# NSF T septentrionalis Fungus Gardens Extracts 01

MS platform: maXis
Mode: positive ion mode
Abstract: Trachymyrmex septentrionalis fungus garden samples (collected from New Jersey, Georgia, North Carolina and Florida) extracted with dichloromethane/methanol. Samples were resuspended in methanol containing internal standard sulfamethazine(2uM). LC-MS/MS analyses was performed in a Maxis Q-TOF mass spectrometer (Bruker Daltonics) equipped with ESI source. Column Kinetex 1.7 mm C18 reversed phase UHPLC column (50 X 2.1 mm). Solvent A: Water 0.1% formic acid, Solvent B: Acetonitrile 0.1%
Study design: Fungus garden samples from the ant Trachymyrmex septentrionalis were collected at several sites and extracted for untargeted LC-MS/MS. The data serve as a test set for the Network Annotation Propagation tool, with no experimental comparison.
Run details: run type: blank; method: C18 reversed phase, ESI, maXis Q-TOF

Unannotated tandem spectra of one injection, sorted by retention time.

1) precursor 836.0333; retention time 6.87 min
808.000:100 836.027:71 808.999:17 540.679:16 557.609:15 411.182:15 511.467:15 825.989:14 679.911:13 523.475:12 788.788:12 509.494:11 311.151:11 564.516:11 630.661:11 610.823:11 246.049:10 798.404:10 346.110:10 698.837:10 589.057:9 713.077:9

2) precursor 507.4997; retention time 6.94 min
386.476:100 395.484:95 451.490:65 504.449:40 335.095:29 429.020:28 400.990:27 292.958:27 450.496:26 418.879:26 319.142:25 212.146:25 254.986:25 466.158:24 347.034:24 432.481:24 377.153:24 278.208:24 421.479:24 403.336:23 450.950:23 368.452:22

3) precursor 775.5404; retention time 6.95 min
693.994:100 603.543:41 632.570:28 380.934:16 694.978:16 597.077:15 375.012:14 339.290:13 356.293:13 448.710:13 247.079:12 561.984:12 478.874:11 353.302:11 501.137:11 556.884:11 491.126:10 635.568:10 735.954:10 684.956:10 320.984:9 481.210:9

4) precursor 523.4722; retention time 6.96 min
340.000:100 473.953:91 382.987:89 396.250:82 338.999:79 181.159:79 489.886:75 425.875:73 509.918:71 338.794:66 453.942:65 318.080:64 319.939:64 282.163:62 404.028:61 171.100:60 395.318:60 454.930:59 374.772:55 425.222:54 411.838:51 449.195:50

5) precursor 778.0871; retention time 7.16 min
693.987:100 603.530:36 576.921:20 730.357:19 393.294:19 694.990:19 623.437:18 677.767:18 356.849:17 299.257:17 604.545:16 587.309:15 339.283:14 488.309:14 347.948:14 577.310:14 529.357:13 233.219:13 370.714:13 605.554:13 661.208:12 467.260:11

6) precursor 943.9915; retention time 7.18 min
943.988:100 683.641:13 682.620:10 491.989:9 551.227:9 906.419:9 563.648:9 574.288:8 663.468:8 864.402:8 415.988:8 499.487:8 923.024:8 527.293:7 665.629:7 679.635:7 751.054:7 868.980:7 533.331:7 571.046:7 813.481:6 545.165:6

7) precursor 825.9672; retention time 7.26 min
825.962:100 347.039:13 533.750:12 182.082:11 506.025:11 657.266:10 263.235:10 790.367:10 251.079:10 342.188:10 504.166:10 733.046:10 279.938:9 596.998:9 453.346:9 695.859:9 362.300:9 418.670:8 669.074:8 373.166:8 546.813:8 706.460:8

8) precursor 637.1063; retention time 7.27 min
637.115:100 605.918:28 540.310:15 496.975:15 365.320:14 299.201:13 374.893:13 563.869:13 289.933:12 483.256:12 428.079:12 397.414:11 253.052:11 497.970:11 581.338:10 403.233:10 338.106:10 558.049:9 541.026:8 423.660:8 603.020:8 478.953:7

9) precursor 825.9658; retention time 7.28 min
825.972:100 549.409:8 229.074:7 478.865:7 583.806:7 620.725:6 756.961:6 378.036:6 477.276:6 290.087:6 510.442:6 542.993:6 656.507:6 681.156:6 822.021:6 539.085:6 535.471:5 710.941:5 824.011:5 659.165:5 695.905:5 441.832:5

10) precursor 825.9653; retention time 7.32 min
825.965:100 760.892:17 277.824:17 786.941:14 761.980:13 695.968:12 509.306:12 633.913:10 281.931:10 221.234:10 527.088:10 535.471:10 502.991:10 581.249:10 744.083:9 299.263:9 322.785:9 656.942:8 437.795:8 591.012:8 410.077:8 728.022:7

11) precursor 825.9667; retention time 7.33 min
825.967:100 823.018:14 822.014:9 445.178:7 584.942:7 822.062:7 538.983:7 625.656:7 383.254:7 524.472:7 285.245:7 313.804:6 823.468:6 822.501:6 270.843:6 682.306:6 589.340:6 645.354:6 665.296:6 190.847:6 569.525:6 488.667:5

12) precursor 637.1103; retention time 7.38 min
637.108:100 184.075:10 359.061:10 270.119:9 425.178:9 634.554:8 217.111:8 227.039:8 363.050:8 394.803:7 194.874:6 479.960:6 592.010:6 172.883:6 497.316:6 590.940:6 397.039:6 527.879:6 398.730:6 347.261:6 417.030:6 450.885:6

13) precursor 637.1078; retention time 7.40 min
637.106:100 287.009:14 228.040:10 446.003:10 464.010:9 474.923:8 386.121:8 619.086:8 338.334:8 355.080:8 288.013:8 224.072:7 266.249:7 304.016:7 430.882:7 448.836:7 578.301:7 379.061:7 419.073:7 610.852:6 341.078:6 286.015:6

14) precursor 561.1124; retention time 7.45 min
561.107:100 368.719:19 351.269:17 298.986:14 415.034:14 485.708:14 289.179:13 273.223:13 347.197:13 267.012:13 326.911:13 265.259:12 285.221:11 451.124:11 479.189:11 330.986:11 356.081:10 405.018:10 392.010:10 558.512:10 306.761:9 507.812:9

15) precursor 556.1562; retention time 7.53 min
356.072:100 355.070:72 299.064:56 223.063:37 225.043:35 357.068:35 281.052:27 267.001:27 373.081:20 300.066:20 359.022:17 268.986:17 358.075:17 226.046:17 286.005:17 433.109:16 287.009:14 348.239:14 379.802:14 253.059:14 268.001:13 285.009:13

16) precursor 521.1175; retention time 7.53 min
299.061:100 225.044:69 227.020:20 300.068:19 418.990:17 226.039:14 346.984:14 462.118:12 207.028:12 370.974:11 518.468:10 224.066:10 415.037:10 433.953:10 229.020:9 341.035:9 223.061:9 325.987:9 416.051:9 272.133:8 316.817:8 344.977:8

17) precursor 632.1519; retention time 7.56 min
359.032:100 355.069:78 357.048:58 225.042:51 341.016:49 415.038:37 344.972:33 416.044:32 326.979:28 362.980:24 223.064:21 333.662:20 345.980:20 229.022:19 342.019:19 227.108:18 358.075:18 518.003:18 310.769:17 419.006:17 286.017:17 391.187:17

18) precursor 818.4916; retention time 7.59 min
523.471:100 624.371:25 816.627:20 501.205:19 396.759:18 663.366:15 524.471:15 635.244:14 186.076:13 271.228:13 451.772:13 579.361:13 631.571:13 760.568:12 237.253:11 771.487:11 798.433:11 762.005:11 355.261:11 354.942:11 815.547:11 532.927:11

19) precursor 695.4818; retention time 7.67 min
523.472:100 524.481:69 551.496:56 552.509:44 522.243:22 247.058:20 239.250:19 299.255:18 575.491:15 560.268:13 611.032:13 179.176:13 509.445:12 437.373:12 661.196:12 207.211:12 693.505:10 374.880:10 693.599:10 311.298:10 353.276:9 599.506:8

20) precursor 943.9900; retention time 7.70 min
943.993:100 683.634:40 664.627:22 682.639:21 337.105:14 706.366:13 599.260:13 369.877:13 341.176:12 235.118:12 853.452:12 617.475:12 334.077:11 558.138:11 253.092:11 804.470:11 743.827:11 819.501:11 941.193:11 428.674:11 531.369:11 734.057:11

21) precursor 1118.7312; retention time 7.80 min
696.648:100 697.650:72 200.061:18 232.118:17 518.282:16 484.769:16 709.405:15 621.770:14 781.421:14 559.306:14 697.706:14 762.492:13 698.753:13 750.342:13 724.230:13 827.887:13 431.280:12 525.501:12 631.571:12 661.939:12 679.196:12 966.860:12

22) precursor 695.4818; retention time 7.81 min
523.471:100 552.505:68 551.502:50 524.474:24 282.280:15 239.237:12 327.290:12 553.183:11 309.928:11 501.231:11 599.898:10 529.316:10 520.269:10 407.066:9 480.263:9 492.343:9 568.868:9 553.529:9 275.231:9 271.224:8 599.558:8 649.520:8

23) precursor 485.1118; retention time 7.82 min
485.114:100 301.060:53 225.045:33 283.052:24 299.063:23 209.036:21 227.043:19 357.066:17 225.069:17 226.048:15 286.003:13 207.040:12 229.022:12 302.072:11 400.388:11 300.059:10 291.156:10 211.005:9 282.052:8 441.300:8 415.070:8 482.455:8

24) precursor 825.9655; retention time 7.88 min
825.974:100 740.474:14 576.329:13 248.951:12 442.322:11 432.089:10 656.229:10 822.005:10 317.233:9 802.923:9 328.179:9 363.265:9 424.828:9 563.516:9 460.964:9 364.110:9 554.036:9 274.982:8 783.004:8 509.450:8 444.224:8 687.427:8

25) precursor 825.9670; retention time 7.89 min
825.972:100 822.007:9 815.021:9 568.215:7 184.068:7 346.231:7 380.328:7 299.257:7 312.147:6 691.435:6 265.088:6 522.380:6 348.153:6 454.963:6 511.238:6 415.185:6 662.457:6 730.228:6 344.073:6 318.008:5 274.969:5 510.353:5

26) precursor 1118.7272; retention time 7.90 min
696.647:100 697.645:73 311.162:26 550.223:17 1028.523:17 551.510:16 698.657:16 820.550:16 1023.274:16 475.786:15 798.443:15 822.544:15 1116.604:15 486.947:15 662.639:14 279.233:14 573.223:14 748.556:14 766.454:14 1056.434:14 463.207:13 680.653:13

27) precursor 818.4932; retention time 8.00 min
523.475:100 524.483:20 315.701:19 405.853:19 761.972:18 667.781:17 184.090:17 271.247:17 198.974:16 234.983:16 575.491:16 591.033:15 485.237:15 697.434:15 430.251:14 269.259:13 802.500:13 586.983:13 374.291:13 525.466:13 537.254:12 815.611:12

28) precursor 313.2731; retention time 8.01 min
283.031:100 267.000:70 225.044:52 265.018:47 299.058:46 284.031:30 248.990:19 268.000:19 207.034:19 281.053:17 226.040:16 227.031:15 268.985:15 285.027:14 300.064:12 301.056:11 250.986:10 286.006:9 228.994:8 266.028:8 209.010:7 303.018:7

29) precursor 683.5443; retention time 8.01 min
353.265:100 354.262:18 180.993:16 597.971:15 297.067:14 387.180:14 215.174:12 305.241:11 367.252:11 587.057:11 254.207:10 364.804:10 280.090:10 545.337:9 597.937:9 467.957:9 313.275:8 476.218:8 681.202:8 381.318:8 561.972:8 666.527:8

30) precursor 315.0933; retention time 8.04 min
266.998:100 283.030:82 299.061:72 225.041:57 284.031:45 265.019:44 281.051:36 300.063:20 301.055:20 248.986:20 285.026:19 267.999:19 268.996:19 227.023:17 226.040:15 229.000:12 266.015:9 282.053:8 207.038:8 249.995:7 247.013:7 269.025:7

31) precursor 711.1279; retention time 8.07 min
711.126:100 523.472:23 524.478:11 359.035:8 417.029:6 357.072:6 285.008:6 416.031:5 299.057:5 573.496:5 301.060:4 363.307:4 313.285:4 420.983:4 355.066:4 254.819:4 449.360:4 565.779:4 207.194:4 286.270:4 686.273:4 649.943:4

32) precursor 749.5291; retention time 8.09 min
577.519:100 578.518:38 339.303:24 576.513:22 591.531:22 634.449:22 711.951:21 337.267:20 395.187:19 692.646:19 575.506:17 300.070:16 573.492:15 178.123:15 297.987:15 420.329:14 746.634:14 524.796:13 746.672:13 592.530:13 340.197:13 747.569:13

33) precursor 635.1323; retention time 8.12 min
635.129:100 300.062:31 355.070:27 302.054:18 301.052:15 227.046:14 303.072:14 516.214:13 193.121:13 271.154:13 516.247:13 294.150:13 362.196:12 321.903:12 299.073:12 305.247:12 287.008:11 228.024:11 226.042:11 633.160:11 269.071:10 559.211:10

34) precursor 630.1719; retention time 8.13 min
299.063:100 355.068:99 300.064:33 285.005:31 227.026:28 223.062:27 281.053:23 301.059:22 358.067:22 373.078:18 356.077:17 224.061:17 268.001:16 225.043:16 360.031:15 429.075:15 286.010:13 268.978:10 452.090:10 283.049:9 287.054:9 613.515:9

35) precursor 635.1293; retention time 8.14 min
635.128:100 357.078:13 300.071:10 299.057:9 301.055:8 225.062:8 226.046:6 227.039:6 359.063:5 224.064:5 288.003:5 223.062:5 431.091:5 361.034:4 471.336:4 566.041:4 317.161:4 625.261:4 230.138:4 269.007:3 266.184:3 226.067:3

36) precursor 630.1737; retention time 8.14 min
355.071:100 299.063:44 356.068:28 225.041:25 223.063:22 267.000:16 301.068:15 285.012:15 359.026:13 281.051:12 226.046:12 286.013:11 342.011:9 357.065:9 300.064:9 357.091:8 429.092:8 360.028:7 361.012:6 430.088:6 224.062:6 282.055:6

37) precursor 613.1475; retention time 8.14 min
355.068:100 356.075:55 299.064:46 225.050:41 281.048:39 223.064:38 224.064:30 430.082:27 341.010:20 226.044:18 359.016:17 371.104:15 568.192:14 214.983:12 360.032:12 575.418:12 228.130:12 285.005:12 287.009:12 310.303:12 361.025:12 410.334:12

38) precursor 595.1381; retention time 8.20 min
299.062:100 355.068:64 225.042:41 223.064:36 226.042:27 301.063:25 285.007:24 209.012:23 356.067:21 224.064:20 282.054:20 283.056:19 281.053:19 300.065:18 227.025:13 374.071:13 593.378:13 207.058:13 207.114:13 223.011:13 267.000:12 353.252:11

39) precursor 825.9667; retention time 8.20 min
825.966:100 822.018:17 291.185:14 535.476:13 711.129:12 810.494:12 539.727:11 223.080:11 306.278:11 523.481:11 465.418:11 711.520:10 343.026:10 379.895:9 565.223:9 740.384:9 267.195:9 525.473:8 774.088:8 436.384:8 714.408:8 823.483:8

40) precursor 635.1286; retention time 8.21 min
635.129:100 357.066:22 356.080:10 301.056:8 223.065:7 358.065:7 225.039:6 266.997:6 355.070:6 299.067:6 361.037:5 225.055:5 285.005:4 375.077:4 343.017:4 303.054:4 632.417:4 390.942:3 348.264:3 342.022:3 359.071:3 281.049:3

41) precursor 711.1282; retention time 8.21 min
711.127:100 523.474:17 708.544:8 361.026:6 693.118:6 417.037:6 356.070:6 709.562:5 343.028:4 346.969:4 363.021:4 359.065:4 209.025:4 355.062:4 524.480:4 301.057:4 287.001:3 326.959:3 695.104:3 416.029:3 402.982:3 300.068:3

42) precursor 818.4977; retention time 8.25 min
523.469:100 198.980:28 816.634:18 298.274:18 308.294:17 581.465:16 576.408:15 770.388:14 581.285:14 801.489:13 314.273:13 536.237:13 409.361:13 578.061:13 551.500:13 207.034:12 549.493:12 522.467:12 512.386:12 750.488:12 814.420:11 737.416:11

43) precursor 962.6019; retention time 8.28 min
962.599:100 671.337:17 960.501:16 895.595:12 748.964:12 219.119:11 662.948:11 854.061:11 493.290:11 546.867:11 869.084:11 321.239:11 672.484:10 372.740:10 946.965:10 261.127:10 313.219:10 390.155:10 719.438:10 487.234:10 822.638:9 865.379:9

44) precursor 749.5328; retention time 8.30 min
577.524:100 575.498:42 746.645:36 591.533:33 578.530:24 711.965:22 563.498:20 593.414:17 746.549:14 691.166:14 592.558:13 397.194:13 562.498:13 578.198:13 677.360:13 193.095:12 561.522:12 372.741:12 311.251:12 328.973:12 451.205:11 548.508:11

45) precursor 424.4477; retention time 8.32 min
424.452:100 173.136:10 405.301:8 185.096:8 319.082:4

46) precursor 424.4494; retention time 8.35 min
424.450:100 382.246:13 215.093:12 405.299:11 296.126:9 405.263:8 305.138:7 366.054:4

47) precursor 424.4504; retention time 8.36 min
424.451:100 320.137:8 309.138:8 366.236:7 269.982:6 307.207:6 246.988:6 226.091:5 422.371:5 196.124:5 303.213:5 363.096:4 246.875:4 342.921:4 396.250:3

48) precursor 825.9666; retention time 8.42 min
825.969:100 823.529:17 221.095:16 334.055:12 823.658:11 477.207:10 808.080:10 821.671:10 359.287:9 282.104:9 323.111:9 481.321:9 302.959:9 491.199:9 201.162:8 482.255:8 527.466:8 521.816:8 321.243:8 577.487:7 791.612:7 696.647:7

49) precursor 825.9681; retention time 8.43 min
825.972:100 823.018:18 823.489:13 309.084:12 335.273:11 472.200:11 695.956:11 822.017:11 638.882:10 222.019:10 414.274:10 577.514:9 211.210:9 742.543:9 822.581:8 182.086:8 378.211:8 264.169:8 480.142:8 203.997:8 535.495:8 575.510:8

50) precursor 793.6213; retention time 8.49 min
603.535:100 195.002:47 604.539:43 739.448:41 184.075:36 339.288:35 653.544:29 236.162:27 791.458:25 751.517:22 265.253:21 523.458:19 791.998:19 760.405:18 291.232:18 739.249:18 325.273:16 522.220:16 739.488:16 765.474:15 289.141:15 327.231:15

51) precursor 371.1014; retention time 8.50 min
285.009:100 266.999:57 299.063:41 303.019:31 286.014:27 287.008:24 300.064:18 268.981:16 281.049:16 225.042:10 267.997:10 283.030:10 270.972:6 227.053:6 265.021:5 226.052:5 323.039:5 224.059:4 302.057:4 243.014:4 282.061:4 269.978:4

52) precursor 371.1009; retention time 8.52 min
285.010:100 299.061:49 266.999:49 268.980:32 303.019:21 286.010:16 281.052:14 300.062:13 287.005:11 283.029:10 301.057:8 267.998:7 269.980:6 265.020:6 270.975:5 250.968:5 304.021:4

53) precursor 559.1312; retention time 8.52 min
559.132:100 357.069:16 287.007:15 301.059:12 299.062:12 225.044:11 227.042:9 223.064:8 226.044:8 285.011:8 358.068:7 300.062:7 356.066:6 286.011:5 224.063:5 302.061:5 355.068:4 288.009:4 228.042:3 359.066:3 267.002:3 268.998:3

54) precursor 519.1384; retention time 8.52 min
299.062:100 281.051:39 300.063:38 301.060:25 344.974:16 345.977:12 282.052:10 326.962:10 328.964:10 516.460:7 517.457:6 346.974:6 355.069:6 225.042:6 227.019:6 221.079:5 380.303:5 266.995:5 283.031:5 359.024:5 289.278:4 226.042:4

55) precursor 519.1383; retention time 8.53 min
299.060:100 281.052:49 300.065:41 344.978:40 283.043:18 239.094:18 225.042:16 301.060:15 359.023:11 221.081:10 302.057:10 516.458:10 345.973:10 516.417:10 326.967:9 324.996:8 393.991:7 285.013:7 167.077:7 415.041:7 356.064:6 329.955:6

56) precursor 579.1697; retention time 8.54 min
299.065:100 281.050:26 344.971:20 324.982:17 300.059:17 326.959:16 415.043:15 359.026:13 272.968:12 327.963:12 301.062:11 576.542:11 377.354:10 239.096:10 577.517:10 260.898:9 493.189:9 576.507:9 499.450:9 395.876:9 362.983:8 418.021:8

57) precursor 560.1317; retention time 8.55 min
560.131:100 227.047:13 359.067:11 357.066:10 300.062:9 302.062:8 558.460:8 301.057:8 228.020:7 358.076:7 303.057:7 286.015:7 356.077:6 285.004:6 225.056:6 287.998:6 268.999:6 229.024:6 226.069:5 299.059:5 223.063:5 287.014:5

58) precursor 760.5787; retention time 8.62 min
184.071:100 604.539:42 617.544:25 575.501:21 603.538:21 589.550:18 589.501:12 618.548:12 328.280:12 195.002:12 505.162:12 373.139:11 299.063:11 397.233:11 523.480:11 237.091:10 694.004:10 524.867:10 758.616:10 590.527:9 266.264:9 758.528:9

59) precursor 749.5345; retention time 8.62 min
577.516:100 575.504:52 711.962:45 747.665:29 606.542:24 606.519:23 477.007:22 524.474:22 239.239:22 267.265:22 265.247:21 418.993:21 576.542:21 311.248:21 173.130:20 287.005:20 748.033:19 419.371:18 578.509:18 189.163:17 200.149:17 619.308:17

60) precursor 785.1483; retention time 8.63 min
785.144:100 184.074:16 417.035:9 357.068:8 359.031:8 343.017:5 356.063:5 301.054:5 416.035:5 783.586:4 227.037:4 327.952:4 360.028:3 363.031:3 397.376:3 195.011:3 418.999:3 317.057:3 345.983:3 285.011:3 304.026:3 418.033:3

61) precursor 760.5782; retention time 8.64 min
184.072:100 185.078:21 589.515:20 617.550:18 760.585:18 590.529:15 496.340:15 269.163:14 589.277:13 243.218:12 646.473:12 603.548:12 280.269:10 279.260:10 523.460:10 349.200:9 447.359:9 347.109:9 565.480:9 575.500:9 279.069:9 469.249:9

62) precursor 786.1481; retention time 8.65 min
786.144:100 184.073:66 415.041:12 361.037:9 362.033:9 299.065:8 360.028:8 220.116:7 402.997:7 195.002:6 332.170:6 419.036:6 476.462:6 329.965:6 587.523:6 417.032:5 686.128:5 288.095:5 302.049:5 369.334:5 218.153:5 353.313:5

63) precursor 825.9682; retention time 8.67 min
825.962:100 822.007:26 823.647:18 823.447:18 478.259:16 792.541:15 375.005:14 362.354:14 665.430:14 563.494:14 486.291:14 212.098:13 783.005:13 295.013:13 633.532:13 535.261:12 425.110:12 733.437:12 708.445:12 339.046:12 758.542:12 823.694:11
